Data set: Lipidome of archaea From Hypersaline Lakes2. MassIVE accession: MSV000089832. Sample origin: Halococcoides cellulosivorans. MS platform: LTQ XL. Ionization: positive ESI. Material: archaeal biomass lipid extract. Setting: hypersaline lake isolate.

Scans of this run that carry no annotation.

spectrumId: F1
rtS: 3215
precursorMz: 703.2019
mass_to_charge: [177.1252,221.1842,250.7368,273.9614,317.6897,341.8525,353.3882,357.2341,363.9324,385.8780,408.1101,429.8021,449.9102,452.2126,517.6232,524.5940,568.5172,591.1982,628.0814,659.0670,679.2685,681.3439]
rel: [214,382,87,109,142,194,85,174,374,208,107,97,109,86,102,120,85,999,84,174,85,158]

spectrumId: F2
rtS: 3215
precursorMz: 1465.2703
mass_to_charge: [1191.1639,1214.8796,1269.9141,1278.1135,1292.1912,1311.8840,1313.0094,1314.0853,1347.2477,1378.3851,1402.5225,1404.8058,1405.4978,1408.8612,1411.9528,1426.3492,1429.4623,1435.2604,1436.0299,1437.7605,1441.7233,1462.2640]
rel: [33,32,36,31,36,51,99,86,85,35,55,127,999,84,31,38,62,94,42,32,85,117]

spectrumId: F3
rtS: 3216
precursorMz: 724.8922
mass_to_charge: [221.1583,229.7836,251.8295,265.2537,273.7332,282.2912,309.2401,339.4112,353.3077,355.0287,376.6920,383.2766,538.0200,590.8935,591.6053,671.9886,672.8221,694.0197,694.7670,707.7822,715.4927,716.3351]
rel: [299,169,127,100,156,88,90,205,109,114,168,141,89,438,487,148,153,156,165,113,193,999]

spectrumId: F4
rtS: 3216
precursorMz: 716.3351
mass_to_charge: [221.2164,229.7724,251.8056,265.2388,273.8878,317.8127,326.1991,337.3648,339.2710,353.2408,354.8221,376.3370,398.6983,406.0716,537.0532,591.2205,663.1043,672.2020,678.5396,694.5579,696.7983,705.3246]
rel: [191,145,127,208,166,165,116,125,202,205,262,175,245,279,116,999,208,488,150,202,123,129]

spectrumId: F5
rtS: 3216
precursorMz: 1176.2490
mass_to_charge: [300.2769,565.2909,593.4402,594.5529,595.5096,650.3776,737.5139,739.6498,818.4066,819.4918,1097.5018,1108.5192,1109.5726,1128.0176,1128.7499,1131.0024,1132.2542,1147.4513,1161.3550,1166.4617,1173.3372,1174.4236]
rel: [111,81,858,381,85,190,183,81,298,81,95,82,440,999,314,155,122,239,213,139,113,79]

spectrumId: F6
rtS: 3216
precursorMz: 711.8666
mass_to_charge: [177.2002,221.2736,229.7516,273.8053,309.3608,313.3394,319.9592,341.8783,353.3598,357.3158,363.9552,385.9272,407.9463,591.2432,592.2617,659.2319,681.0853,681.7680,693.3237,694.4414,703.2411,704.2397]
rel: [105,126,70,70,92,101,85,106,68,97,163,126,84,438,77,117,112,110,77,87,999,71]

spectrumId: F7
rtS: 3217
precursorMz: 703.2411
mass_to_charge: [221.2730,251.7856,265.2345,295.7750,313.3832,342.0006,357.3702,361.6599,363.7454,385.8402,428.4370,441.5006,450.1148,547.1469,568.7889,569.4843,582.7010,590.9868,649.7339,659.0159,659.7304,680.9834]
rel: [224,383,131,172,147,480,459,117,219,168,116,126,155,130,170,160,113,999,166,291,285,505]

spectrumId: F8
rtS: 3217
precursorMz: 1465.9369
mass_to_charge: [1311.6309,1313.8329,1314.8262,1347.4059,1352.4357,1366.9056,1391.8615,1399.2186,1402.5923,1403.7096,1405.8486,1409.4181,1410.0387,1410.6538,1436.8721,1440.7560,1441.8131,1442.9386,1444.1165,1446.2202,1447.2102,1462.9147]
rel: [223,189,248,122,118,206,161,104,150,430,537,411,203,200,183,184,999,191,115,109,136,103]

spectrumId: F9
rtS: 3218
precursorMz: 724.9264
mass_to_charge: [177.0816,221.1337,229.7688,251.8027,265.2687,273.8395,282.3090,295.8389,309.2227,339.3727,354.8990,376.9467,383.3393,398.9377,494.0677,591.1247,592.2311,672.4445,694.2217,707.4265,716.1044,716.7895]
rel: [123,200,148,150,140,165,84,180,106,161,139,166,87,159,78,674,92,254,197,114,999,253]

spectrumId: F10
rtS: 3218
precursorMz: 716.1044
mass_to_charge: [177.1221,251.7267,273.8152,282.3156,295.1377,300.2801,309.1172,354.9055,376.7697,397.0485,416.4488,427.0197,458.9428,509.0344,550.7434,559.4869,591.0412,591.8797,605.9963,640.1581,672.2292,696.5361]
rel: [345,440,339,192,186,227,266,352,347,222,233,252,191,198,352,371,999,265,195,207,644,255]

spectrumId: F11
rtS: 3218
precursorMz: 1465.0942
mass_to_charge: [593.3851,1213.1642,1215.1719,1311.9749,1312.9890,1313.9178,1314.8788,1315.7086,1402.3573,1404.7257,1405.4431,1406.1472,1409.8734,1411.6600,1435.4091,1436.5431,1437.7706,1442.0822,1443.0616,1453.0162,1457.8744,1461.7004]
rel: [94,201,106,140,114,173,175,82,82,999,825,286,245,91,779,112,155,117,117,97,87,559]

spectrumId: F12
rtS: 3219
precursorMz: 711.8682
mass_to_charge: [221.2191,229.8567,265.2517,273.9236,309.3033,313.3324,317.6616,319.9841,341.8777,357.2996,364.0068,385.9444,407.7918,568.8063,591.1404,592.0828,659.2509,681.7339,693.3338,694.7061,703.2202,704.2408]
rel: [112,83,78,115,74,74,78,65,96,125,117,91,86,67,467,90,194,110,94,94,999,108]

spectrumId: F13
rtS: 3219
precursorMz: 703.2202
mass_to_charge: [221.1627,229.7875,251.7638,273.8040,295.7026,313.2776,319.7175,341.7139,357.3427,363.9534,407.7898,480.4727,539.8383,582.4591,591.0424,593.1349,659.3774,660.5493,672.2186,679.5275,681.3326,683.5514]
rel: [200,196,539,150,123,120,189,474,301,170,249,161,131,196,999,168,459,154,133,220,346,138]

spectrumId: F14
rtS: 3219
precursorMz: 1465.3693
mass_to_charge: [1212.7061,1311.8831,1313.0973,1314.1404,1341.0635,1351.4781,1371.4597,1377.5568,1391.5973,1405.3575,1408.1256,1409.5593,1410.2877,1412.9592,1413.9990,1417.2108,1417.9093,1435.9608,1438.3390,1442.0470,1442.8627,1462.1804]
rel: [171,116,173,164,219,176,120,116,95,999,139,256,108,316,139,160,112,192,187,684,235,838]

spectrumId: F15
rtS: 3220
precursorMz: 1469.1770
mass_to_charge: [593.5022,650.6650,682.4377,737.6206,1277.2253,1311.8647,1347.3846,1348.3907,1371.3046,1372.2950,1405.5317,1408.6064,1409.2100,1410.0129,1411.2439,1414.0415,1433.8876,1440.9821,1442.2777,1443.7714,1451.2601,1455.1589]
rel: [57,22,58,31,69,29,116,87,181,30,39,27,186,463,43,36,38,46,999,71,28,34]

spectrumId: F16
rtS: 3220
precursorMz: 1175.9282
mass_to_charge: [300.3500,565.5479,593.3799,594.4406,650.4656,651.4778,737.5179,738.3981,818.5297,1098.4600,1109.0471,1128.2013,1128.9270,1130.9308,1132.1506,1138.4552,1157.1899,1161.5792,1162.6079,1167.1835,1173.3232,1174.1305]
rel: [105,88,667,224,225,73,161,93,216,82,77,999,213,295,307,76,97,345,81,76,212,84]

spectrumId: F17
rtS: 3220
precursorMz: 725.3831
mass_to_charge: [177.1099,221.1641,251.9182,265.1874,273.7714,295.7761,309.2527,339.3714,354.7567,377.0361,383.3551,398.7461,591.1835,592.0687,671.9459,672.7255,694.2200,707.1709,708.2469,715.3053,716.0671,716.7587]
rel: [113,168,86,119,147,164,113,175,130,164,108,126,604,169,102,157,205,97,131,158,999,594]

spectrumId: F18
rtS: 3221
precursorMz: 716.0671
mass_to_charge: [177.1671,221.0475,229.7334,251.7370,265.1294,273.8617,295.7729,338.9744,355.0597,376.7408,383.4300,427.7119,449.8542,516.1334,546.8990,550.4925,559.6284,582.4203,591.0591,592.0340,594.6749,694.0997]
rel: [121,195,388,400,253,165,202,151,235,146,136,162,148,288,148,116,193,136,999,135,129,370]

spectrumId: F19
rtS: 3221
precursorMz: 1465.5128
mass_to_charge: [1116.2527,1216.9309,1290.1812,1308.4175,1311.8462,1312.9149,1314.2239,1347.5416,1371.4412,1391.6040,1401.0092,1405.3219,1406.0730,1408.9442,1412.0585,1429.7506,1436.0052,1436.7283,1441.9208,1453.6887,1462.2231,1462.8464]
rel: [126,129,136,121,143,191,229,136,240,129,166,999,385,277,177,254,483,130,553,123,743,185]

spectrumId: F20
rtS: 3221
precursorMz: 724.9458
mass_to_charge: [199.1772,221.2489,229.8420,251.7432,265.2908,273.8245,317.7552,339.3206,353.2671,376.7807,383.2552,398.7110,399.4323,421.0562,591.1934,592.1277,672.2340,693.9407,694.7084,707.6495,716.1950,717.2067]
rel: [52,161,143,133,92,141,68,129,67,86,123,86,64,99,646,106,161,85,118,129,999,92]

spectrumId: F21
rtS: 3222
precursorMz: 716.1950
mass_to_charge: [229.7665,251.7586,265.2334,273.7930,295.7870,353.2097,376.8147,399.1021,465.1413,507.8467,509.0347,516.1497,547.1339,559.9143,582.3264,591.1213,592.5153,650.0785,652.8022,663.1095,672.2845,694.1791]
rel: [81,108,43,71,54,60,117,85,64,54,86,74,62,65,63,999,53,80,51,82,200,146]

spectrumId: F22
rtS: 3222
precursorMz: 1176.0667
mass_to_charge: [300.3121,383.2892,593.4088,594.4726,650.5428,682.4826,737.3065,836.6500,1096.9961,1097.8511,1108.1506,1108.7528,1109.4058,1128.0046,1128.8091,1131.1501,1131.8820,1132.5817,1146.4431,1147.7932,1173.2175,1174.0564]
rel: [119,81,837,281,179,78,125,88,200,156,124,112,88,999,238,121,79,152,77,196,82,100]

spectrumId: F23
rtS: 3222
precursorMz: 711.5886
mass_to_charge: [177.1185,221.1241,251.7938,265.1982,295.8794,309.2468,313.3225,326.2701,341.9163,353.2081,357.2515,363.7138,385.9757,407.6795,568.6758,591.1163,592.0715,659.2877,681.1774,682.1940,694.2065,703.2181]
rel: [119,201,136,74,103,91,118,69,150,86,151,133,168,92,76,521,70,202,196,86,138,999]

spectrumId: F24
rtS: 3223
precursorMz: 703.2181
mass_to_charge: [177.2252,207.7833,221.2318,229.8578,273.8350,282.2229,295.6895,317.3700,319.9351,341.9151,353.2445,357.3040,407.7909,441.6831,493.6987,568.6112,582.4970,591.0198,604.1655,659.0042,681.3129,683.4973]
rel: [152,114,285,429,138,130,122,116,255,431,148,112,115,108,134,299,134,999,136,905,214,172]

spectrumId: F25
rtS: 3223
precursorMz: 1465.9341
mass_to_charge: [565.1838,1263.5310,1293.1316,1312.4628,1314.1897,1324.1897,1341.0201,1377.7042,1402.9806,1404.8605,1405.6846,1408.4991,1409.1683,1409.8959,1410.8291,1426.8588,1441.0353,1441.7910,1442.6221,1445.5636,1462.5254,1463.3173]
rel: [195,359,225,245,401,247,184,257,519,421,590,207,999,482,355,371,284,751,458,448,711,255]

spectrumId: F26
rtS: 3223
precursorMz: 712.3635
mass_to_charge: [177.1611,221.2703,251.8078,265.2728,273.7968,295.8629,309.3441,313.2375,319.9441,341.9600,357.2904,364.0281,385.9585,407.9481,591.1688,592.1877,659.0362,681.3315,693.4637,694.4488,703.1699,704.2493]
rel: [53,79,47,53,70,40,39,53,43,82,65,89,76,54,241,61,50,112,42,63,999,79]

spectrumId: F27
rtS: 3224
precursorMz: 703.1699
mass_to_charge: [221.2791,265.2480,273.8575,282.3186,309.2761,317.7153,342.0075,357.3641,363.8696,385.8379,407.9139,426.9209,560.4099,569.2109,571.0126,577.2287,582.2939,591.0127,591.6318,605.7742,659.3326,681.3428]
rel: [262,292,249,154,115,178,360,355,390,366,206,115,205,319,123,139,124,999,145,130,405,547]

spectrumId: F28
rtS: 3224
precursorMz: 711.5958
mass_to_charge: [177.1917,221.2019,251.8407,265.1432,273.7319,295.9431,313.3737,319.9349,341.8041,353.2952,357.2964,363.9698,385.8114,407.9557,568.7320,591.1038,592.1388,637.2220,659.2116,681.2213,703.0040,703.7206]
rel: [189,219,225,175,162,124,158,136,160,97,172,330,146,163,105,860,179,102,225,248,999,492]

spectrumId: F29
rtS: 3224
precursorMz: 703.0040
mass_to_charge: [221.1688,229.8445,265.2606,309.2753,313.2882,319.8748,341.9743,363.9207,385.8802,502.7913,524.7072,571.6187,590.9019,591.8708,608.3367,615.6498,627.9481,636.9367,652.4761,659.1184,681.0655,684.7959]
rel: [454,279,247,474,812,300,308,537,515,234,202,169,999,558,198,213,563,169,249,544,752,177]

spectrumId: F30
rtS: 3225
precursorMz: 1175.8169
mass_to_charge: [379.3232,593.4899,594.4529,650.5279,737.5471,818.6464,836.4108,1086.0239,1096.9031,1100.7164,1107.1287,1108.5035,1109.5627,1114.1575,1115.2517,1123.5659,1124.4977,1127.8846,1128.7502,1132.0350,1161.6189,1173.9966]
rel: [59,474,149,131,109,89,81,62,58,61,55,295,139,95,54,81,92,999,373,226,277,76]

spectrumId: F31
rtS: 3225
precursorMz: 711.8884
mass_to_charge: [177.0879,221.2488,229.7513,265.2406,273.8129,309.2281,313.3574,342.0266,357.3322,363.7403,364.4100,385.9713,407.7382,590.9724,591.6328,659.1524,681.0060,681.7861,693.8847,694.7598,703.2446,704.2569]
rel: [80,114,71,73,92,59,113,157,86,105,68,106,67,284,271,124,101,72,64,74,999,61]

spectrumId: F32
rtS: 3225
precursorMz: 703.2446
mass_to_charge: [177.0979,221.1548,221.7847,251.9045,265.2821,273.8456,313.2880,316.8542,319.9344,326.1417,341.8057,357.2989,363.7324,385.7628,493.6037,546.9052,582.5687,590.9335,637.3254,659.4653,660.3069,681.0591]
rel: [318,296,205,416,265,606,295,207,297,181,371,302,553,627,197,195,242,999,264,253,177,270]

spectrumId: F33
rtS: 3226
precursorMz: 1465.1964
mass_to_charge: [1212.9320,1213.8992,1214.9312,1215.8116,1311.9817,1313.0256,1313.9913,1314.7717,1404.7151,1405.4020,1406.2113,1407.2784,1408.5642,1409.3823,1412.0092,1429.5228,1435.3992,1436.3055,1441.9578,1443.2241,1453.8217,1462.1971]
rel: [155,90,143,62,172,248,134,101,676,999,155,61,135,111,65,165,155,78,195,211,99,777]

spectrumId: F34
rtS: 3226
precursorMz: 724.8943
mass_to_charge: [177.0395,221.1653,251.7920,265.2910,273.8091,355.2007,377.0221,399.4784,420.8244,515.7411,590.9583,591.6332,663.2170,671.9443,672.8377,694.2292,695.3286,707.2128,708.1684,715.2963,716.0632,716.7228]
rel: [162,262,212,149,190,140,184,103,104,102,712,586,112,140,185,259,116,135,134,147,999,491]

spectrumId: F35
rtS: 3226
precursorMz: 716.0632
mass_to_charge: [221.2318,229.8601,251.8297,273.9008,295.6854,317.6832,354.8991,375.9922,376.8774,398.9882,506.3176,530.9566,547.4417,550.6647,591.0908,597.4947,601.7661,627.5789,654.6813,660.6293,672.2367,693.9910]
rel: [423,186,349,242,204,156,130,164,155,132,120,119,130,100,999,150,159,128,168,130,239,309]

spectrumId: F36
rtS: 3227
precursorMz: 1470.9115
mass_to_charge: [565.5277,593.4413,1348.3485,1358.3595,1372.2599,1376.0978,1383.0693,1390.4241,1397.5372,1409.8010,1410.6431,1414.0671,1415.1528,1441.8308,1442.8578,1443.6031,1444.7158,1447.6588,1452.1639,1456.6129,1468.1101,1468.7543]
rel: [113,169,132,206,99,168,311,93,200,227,355,147,999,282,898,229,108,138,140,157,98,115]

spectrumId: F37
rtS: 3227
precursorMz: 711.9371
mass_to_charge: [177.1539,221.1419,251.7949,265.1399,273.7029,295.7633,309.1898,313.3046,319.7863,341.9690,357.3318,363.7831,364.4407,385.9703,429.8841,568.7667,590.9511,591.6355,659.1879,681.2317,694.3311,703.3763]
rel: [54,74,73,75,75,82,53,63,45,92,74,81,43,106,46,48,218,188,110,107,79,999]

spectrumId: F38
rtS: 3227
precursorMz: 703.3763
mass_to_charge: [177.1884,221.1294,251.8030,265.0983,273.8184,309.1366,319.8830,326.3665,342.1284,357.3122,363.8951,364.7170,370.3368,385.9033,537.8925,569.1298,582.1628,591.0391,628.9797,659.0399,659.6751,680.9172]
rel: [216,271,382,274,248,112,301,272,242,173,365,129,116,137,125,145,188,999,155,115,233,176]

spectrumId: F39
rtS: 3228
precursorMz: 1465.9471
mass_to_charge: [1247.7429,1311.6993,1313.0402,1313.9207,1314.9020,1328.8192,1347.1587,1404.1246,1405.2928,1406.6359,1408.7174,1409.9086,1430.5409,1433.8608,1434.7228,1441.5190,1442.1901,1442.8145,1449.4928,1462.6625,1463.2654,1464.1036]
rel: [153,165,155,134,237,144,343,405,999,342,310,427,193,255,325,625,479,439,224,289,186,146]

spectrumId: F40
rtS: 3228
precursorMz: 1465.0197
mass_to_charge: [593.5913,1213.5242,1215.0359,1215.8230,1311.8907,1312.9415,1313.9961,1315.9707,1340.5035,1345.6058,1364.9633,1381.3696,1387.1459,1401.1755,1404.5049,1405.2911,1409.2097,1413.1576,1435.0492,1441.3278,1442.3243,1461.8419]
rel: [64,120,81,93,181,385,157,99,64,80,98,78,112,85,730,999,121,85,288,97,58,450]

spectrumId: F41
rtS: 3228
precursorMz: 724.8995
mass_to_charge: [177.1463,221.1293,229.7966,265.2416,273.8838,295.8611,309.2978,317.8612,339.3300,354.8453,376.7391,383.3566,398.8700,582.1177,591.3189,672.2402,693.9775,694.8198,708.0074,715.2844,716.2817,717.2914]
rel: [164,173,160,172,230,201,129,88,129,127,137,127,174,106,999,187,192,153,89,217,953,88]

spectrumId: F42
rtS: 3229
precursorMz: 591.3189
mass_to_charge: [177.1106,199.1988,229.7653,243.2017,251.8654,274.0193,282.3413,283.3177,295.8132,309.3203,353.2907,371.2228,471.3671,485.4593,516.2626,547.1164,548.0440,560.5704,568.9727,569.5884,582.4647,583.1927]
rel: [238,251,537,375,491,563,292,259,402,257,285,236,314,241,201,999,393,421,784,272,933,411]

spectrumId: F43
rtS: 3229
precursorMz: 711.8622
mass_to_charge: [177.1406,251.8510,265.1835,273.7995,295.7442,309.2271,313.2969,319.9269,341.9910,357.4051,363.9522,385.7840,407.8592,591.1939,592.1302,650.1581,658.9606,659.7494,681.2869,694.5915,703.0032,703.7265]
rel: [153,166,100,202,111,111,127,104,227,135,163,129,100,548,92,78,121,164,196,89,999,538]

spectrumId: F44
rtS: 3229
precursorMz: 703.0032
mass_to_charge: [177.1652,221.2014,251.8507,265.2793,295.2446,295.8490,317.9331,341.8466,353.2490,357.2632,385.8830,429.9009,471.0345,533.4015,569.2364,577.2469,590.9686,591.6585,592.8515,615.1287,659.1926,681.1047]
rel: [200,139,244,159,112,106,119,353,144,172,214,108,114,108,146,123,999,359,111,207,279,382]

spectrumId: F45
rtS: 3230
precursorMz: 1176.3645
mass_to_charge: [300.3326,565.4282,593.3895,594.5611,650.3972,737.4778,818.5698,1097.7864,1108.6782,1110.6718,1124.4056,1127.9683,1128.8379,1132.1602,1144.6200,1146.1752,1147.2427,1148.0087,1160.9463,1161.7460,1166.4854,1173.3369]
rel: [188,97,845,212,146,91,229,429,92,85,326,999,340,284,105,122,130,89,174,157,170,85]

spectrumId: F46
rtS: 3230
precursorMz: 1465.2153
mass_to_charge: [1215.6763,1243.8280,1311.8475,1314.0626,1340.2437,1343.6183,1364.3447,1368.0027,1371.3833,1400.8296,1402.0275,1403.0419,1404.8290,1405.5325,1406.6405,1409.1797,1433.7301,1435.9047,1441.6090,1447.6385,1462.0536,1462.9812]
rel: [77,98,110,105,64,130,70,60,56,73,56,130,445,999,117,127,101,156,133,77,439,236]

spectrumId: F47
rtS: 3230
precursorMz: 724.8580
mass_to_charge: [177.2263,221.1806,251.8281,265.2412,309.1964,339.3452,353.2657,354.8244,376.8835,383.2122,582.6260,591.1705,592.2208,650.2843,663.2910,671.9401,672.7836,694.3113,707.3815,715.1138,716.0147,716.7587]
rel: [158,272,275,216,146,104,111,165,257,120,117,999,142,109,107,240,149,206,150,149,707,455]

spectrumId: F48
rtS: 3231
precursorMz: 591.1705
mass_to_charge: [133.1340,175.1849,177.1304,221.2062,229.0265,251.7933,273.8075,288.2321,295.7812,317.8366,339.8069,370.4481,441.1120,448.9233,464.8283,538.5880,546.9312,547.5551,560.6638,569.0991,582.3892,583.0569]
rel: [252,129,549,817,154,567,999,228,614,263,172,216,158,132,159,448,881,661,382,875,656,263]

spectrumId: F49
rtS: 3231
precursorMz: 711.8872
mass_to_charge: [221.2358,229.7549,265.2957,273.8286,282.2953,309.3069,313.3388,317.8401,320.0216,341.9560,353.2256,357.2485,363.6996,385.9082,408.0667,591.1381,592.1938,658.9432,659.7375,681.3571,694.6192,703.4229]
rel: [121,53,91,78,51,71,71,48,65,115,54,71,104,87,67,360,53,53,58,134,70,999]

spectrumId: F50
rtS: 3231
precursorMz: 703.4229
mass_to_charge: [177.2043,221.1907,251.7251,265.1836,295.7775,309.2172,313.3099,341.8163,353.2464,364.0583,383.4503,385.8259,397.4625,407.8039,581.9378,591.0786,592.9505,649.9074,659.0267,659.6646,680.7822,681.4844]
rel: [147,239,367,127,182,202,179,410,115,322,116,143,111,107,118,999,163,211,189,176,222,125]

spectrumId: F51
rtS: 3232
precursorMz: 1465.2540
mass_to_charge: [1188.1748,1213.7072,1215.0786,1311.8833,1312.9952,1313.8531,1315.1118,1340.5974,1377.7007,1405.1841,1406.1461,1407.0776,1408.4940,1409.6431,1412.0675,1426.4784,1429.4271,1438.0824,1442.0380,1448.5511,1462.1793,1462.9537]
rel: [43,71,77,97,111,79,60,49,68,999,79,95,75,82,58,38,44,41,114,79,521,132]

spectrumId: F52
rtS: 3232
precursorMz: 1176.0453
mass_to_charge: [300.3361,565.4059,593.5270,594.5095,650.5720,818.4950,819.4550,1088.8596,1098.0845,1109.0245,1127.4635,1128.3423,1129.1071,1131.0442,1131.8008,1132.4072,1140.0352,1155.7280,1159.4755,1165.4998,1172.8379,1174.0645]
rel: [198,169,980,287,297,342,191,188,250,471,903,999,398,315,720,399,236,172,171,227,229,235]

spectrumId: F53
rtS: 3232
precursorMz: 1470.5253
mass_to_charge: [593.4186,682.3751,1315.1185,1348.0873,1371.8401,1372.7985,1378.8507,1388.3540,1397.6317,1405.8917,1409.8812,1410.7787,1411.8958,1414.5686,1415.3645,1434.2566,1440.7124,1442.5822,1443.6306,1447.4984,1451.5203,1467.8351]
rel: [61,72,77,136,129,47,82,60,56,51,382,495,70,240,241,50,92,999,195,91,127,152]

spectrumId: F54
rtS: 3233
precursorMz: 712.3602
mass_to_charge: [177.0596,221.2064,229.7908,251.7233,265.2410,273.7695,295.7623,313.3492,342.0017,357.3033,363.9917,385.7793,407.7560,582.2984,590.9109,591.6165,659.2467,680.9565,681.6447,694.2028,703.2266,704.1647]
rel: [74,75,70,60,61,58,43,59,68,62,75,55,34,34,192,106,90,39,54,49,999,93]

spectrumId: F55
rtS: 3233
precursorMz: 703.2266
mass_to_charge: [221.2327,229.7590,265.2655,273.7404,309.3293,313.3772,319.9757,326.3240,339.6505,341.8222,357.3959,363.8124,385.7890,408.0542,429.6644,577.4083,582.4813,591.1351,628.0014,650.5170,659.0830,681.1376]
rel: [314,245,270,149,200,113,141,141,165,159,327,359,163,143,171,136,209,999,225,279,207,346]

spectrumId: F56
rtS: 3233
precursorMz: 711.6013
mass_to_charge: [177.1333,221.2374,251.7177,265.1552,295.9252,309.1812,313.2912,317.9305,319.8871,341.8120,357.2697,363.9009,385.9301,407.6870,471.8646,591.1681,650.0647,659.1833,681.1787,694.3213,703.0456,703.8283]
rel: [203,238,202,169,180,105,139,100,103,169,185,223,235,111,112,844,122,265,313,176,999,416]

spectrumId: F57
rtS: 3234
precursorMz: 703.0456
mass_to_charge: [208.0339,221.2617,251.8195,265.2045,273.7341,309.0774,313.2640,320.2642,341.7711,363.7611,385.7633,451.6971,480.5157,495.8789,525.5325,533.3046,568.6861,590.8242,591.6133,593.0825,681.2938,685.2516]
rel: [218,475,360,167,321,187,187,240,544,599,243,195,203,164,267,158,502,999,731,221,564,257]

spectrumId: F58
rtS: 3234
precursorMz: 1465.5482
mass_to_charge: [1151.3372,1243.7571,1291.9906,1313.1008,1343.1039,1343.7124,1351.5463,1369.1691,1371.8519,1373.5072,1405.3851,1406.2848,1407.2672,1409.9260,1411.1228,1422.4718,1430.7167,1434.4349,1437.0195,1442.1493,1462.4253,1463.3457]
rel: [128,120,86,405,112,115,150,154,100,220,999,435,89,432,133,126,91,473,166,691,392,141]

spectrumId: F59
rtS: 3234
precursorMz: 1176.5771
mass_to_charge: [300.3397,593.4112,594.6125,651.6125,737.4171,818.2003,818.9810,1097.5031,1098.8389,1109.0050,1109.8409,1113.9052,1128.0675,1128.9373,1130.2963,1131.0743,1131.6914,1132.4308,1147.7281,1155.9329,1162.1639,1173.9421]
rel: [123,999,238,203,251,120,137,184,148,137,204,130,706,287,155,142,288,138,449,147,405,435]

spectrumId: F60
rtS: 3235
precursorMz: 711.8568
mass_to_charge: [177.0687,221.1829,229.8436,273.7955,282.3250,313.3582,319.9305,341.9702,357.3083,363.7063,385.9638,407.8562,568.7538,591.1736,592.2290,650.2071,659.2922,680.9916,681.7863,694.6312,703.2638,704.2480]
rel: [84,94,67,105,58,87,79,153,150,112,98,66,50,451,66,51,138,67,87,101,999,95]
